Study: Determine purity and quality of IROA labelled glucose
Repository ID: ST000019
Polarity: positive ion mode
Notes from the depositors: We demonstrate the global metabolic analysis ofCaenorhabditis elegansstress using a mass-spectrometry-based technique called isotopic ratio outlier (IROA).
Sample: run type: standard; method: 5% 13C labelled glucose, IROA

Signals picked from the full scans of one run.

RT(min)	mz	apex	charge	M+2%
4.66	105.070	1.4e5	-	-
4.66	148.035	1.3e5	-	-
4.67	100.073	2.7e5	-	-
4.67	100.040	1.9e5	-	-
4.67	209.154	1.3e5	-	-
4.67	129.979	1.5e5	-	-
4.67	159.962	1.4e5	-	-
4.67	146.072	1.4e5	-	-
4.67	73.077	1.3e5	-	-
4.68	174.034	1.4e5	-	-
4.69	165.983	1.4e5	-	-
4.70	99.014	3.4e5	-	-
4.70	217.003	1.4e5	-	-
4.70	110.522	5.4e5	-	-
4.70	151.076	1.6e5	-	-
4.71	146.137	2.4e5	-	-
4.71	136.038	1.5e5	-	-
4.72	128.971	1.4e5	-	-
4.72	171.099	1.3e5	-	-
4.73	184.486	2.1e5	-	-
4.73	83.536	1.7e5	-	-
4.73	205.090	1.3e5	-	-
4.73	164.115	1.3e5	-	-
4.73	151.064	1.5e5	-	-
4.74	110.522	6.0e5	-	-
4.74	100.040	1.9e5	-	-
4.74	111.522	1.9e5	-	-
4.74	131.055	1.4e5	-	-
4.75	102.055	1.6e5	-	-
4.75	185.983	1.3e5	-	-
4.75	148.035	1.3e5	-	-
4.76	100.087	1.7e5	-	-
4.76	156.552	1.6e5	-	-
4.77	111.521	2.0e5	-	-
4.77	202.988	1.6e5	-	-
4.77	135.063	1.5e5	-	-
4.77	212.111	1.4e5	-	-
4.78	100.073	2.4e5	-	-
4.78	162.051	1.4e5	-	-
4.78	197.154	1.3e5	-	-
